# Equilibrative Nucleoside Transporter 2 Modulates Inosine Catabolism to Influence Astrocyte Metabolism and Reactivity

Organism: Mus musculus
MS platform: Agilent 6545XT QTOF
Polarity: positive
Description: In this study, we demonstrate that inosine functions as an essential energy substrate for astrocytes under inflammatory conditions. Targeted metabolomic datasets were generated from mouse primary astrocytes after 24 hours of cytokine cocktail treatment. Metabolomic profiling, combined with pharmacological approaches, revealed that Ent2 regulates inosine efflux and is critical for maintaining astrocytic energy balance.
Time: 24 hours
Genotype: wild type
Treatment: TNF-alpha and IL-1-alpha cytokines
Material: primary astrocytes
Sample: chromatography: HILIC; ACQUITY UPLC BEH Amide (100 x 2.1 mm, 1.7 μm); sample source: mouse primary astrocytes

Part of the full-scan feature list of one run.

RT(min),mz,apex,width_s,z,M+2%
4.98,162.899,5.6e2,33,-,-
4.98,404.777,5.2e2,24,-,-
5.00,127.075,2.9e2,3,-,-
5.01,217.230,3.0e2,10,-,-
5.01,426.047,8.0e2,4,-,-
5.01,386.025,6.0e2,3,-,-
5.01,225.132,5.5e2,78,-,-
5.01,425.362,2.7e2,3,-,-
5.02,144.927,1.3e3,26,-,-
5.02,468.094,8.4e2,3,-,-
5.02,408.008,6.3e2,2,-,-
5.02,370.052,5.3e2,3,-,-
5.05,124.076,3.5e2,5,-,-
5.07,338.064,4.7e2,2,-,-
5.08,125.071,4.2e2,62,-,-
5.10,320.218,6.1e2,8,-,-
5.11,116.107,1.1e3,39,-,-
5.11,668.024,9.8e2,4,-,-
5.11,705.979,5.0e2,2,-,-
5.11,333.194,3.4e2,2,-,-
5.11,195.138,3.1e2,12,-,-
5.11,156.077,2.8e2,3,-,-
5.11,683.999,6.9e2,3,-,-
5.11,78.985,5.9e2,21,-,-
5.11,138.055,5.8e2,2,-,-
5.11,437.302,5.6e2,57,-,-
5.11,446.135,5.3e2,2,-,-
5.11,455.089,4.7e2,2,-,-
5.11,402.096,3.4e2,3,-,-
5.12,630.069,1.3e3,3,-,-
5.12,375.098,1.2e3,4,-,-
5.12,258.110,9.6e2,3,-,-
5.12,104.071,5.3e2,20,-,-
5.12,652.050,4.3e2,2,-,-
5.12,100.076,4.0e2,15,-,-
5.12,686.095,4.0e2,2,-,-
5.12,115.076,3.7e2,4,-,-
5.12,702.070,3.6e2,3,-,-
5.12,111.044,3.5e2,4,-,-
5.12,427.377,3.4e2,7,-,-
5.12,127.075,3.4e2,6,-,-
5.12,465.333,3.0e2,11,-,-
5.13,212.842,8.7e2,4,-,-
5.13,123.055,7.7e2,7,-,-
5.13,122.081,6.9e2,7,-,-
5.13,139.051,5.7e2,40,-,-
5.13,186.075,5.6e2,3,-,-
5.13,128.070,4.4e2,26,-,-
5.13,182.081,4.0e2,4,-,-
5.13,103.086,3.8e2,12,-,-
5.13,139.094,2.9e2,5,-,-
5.14,196.868,7.8e2,4,-,-
5.14,111.080,4.8e2,37,-,-
5.14,463.317,4.4e2,63,-,-
5.14,169.085,4.1e2,23,-,-
5.14,101.060,3.3e2,8,-,-
5.14,337.141,3.0e2,2,-,-
5.15,155.070,3.5e2,15,-,-
5.15,180.894,3.4e2,3,-,-
5.15,425.362,3.2e2,5,-,-
5.16,200.094,8.0e2,7,-,-
5.16,86.060,7.4e2,33,-,-
5.16,107.086,3.1e2,5,-,-
5.16,335.074,5.2e2,2,-,-
5.16,95.060,3.8e2,7,-,-
5.17,298.813,4.8e2,5,-,-
5.17,75.092,4.2e2,5,-,-
5.17,239.223,3.2e2,4,-,-
5.17,143.118,3.1e2,6,-,-
5.18,338.806,4.9e2,4,-,-
5.18,266.865,4.3e2,3,-,-
5.18,152.070,3.8e2,39,-,-
5.18,162.900,3.6e2,4,-,-
5.18,404.776,3.6e2,3,-,-
5.19,144.927,1.3e3,5,-,-
5.19,282.839,5.5e2,4,-,-
5.19,217.229,2.6e2,4,-,-
5.20,103.955,5.8e2,33,-,-
5.20,94.930,4.4e2,5,-,-
5.20,101.060,3.2e2,8,-,-
5.20,420.750,3.0e2,3,-,-
5.20,354.777,2.9e2,5,-,-
5.21,322.831,3.7e2,4,-,-
5.21,70.066,7.7e2,74,-,-
5.21,251.982,2.7e2,8,-,-
5.22,58.065,1.3e3,63,-,-
5.22,121.065,2.6e2,4,-,-
5.23,511.095,1.2e3,4,-,-
5.23,527.069,1.1e3,4,-,-
5.23,153.091,3.1e2,16,-,-
5.24,97.028,1.3e3,4,-,-
5.24,184.073,6.3e2,5,-,-
5.24,325.043,5.6e2,3,-,-
5.24,384.980,5.2e2,2,-,-
5.24,264.038,3.7e2,2,-,-
5.24,427.377,3.4e2,12,-,-
5.24,237.195,2.5e2,6,-,-
5.25,429.239,4.6e2,44,-,-
5.26,275.953,4.3e2,3,-,-
5.26,402.096,4.1e2,8,-,-
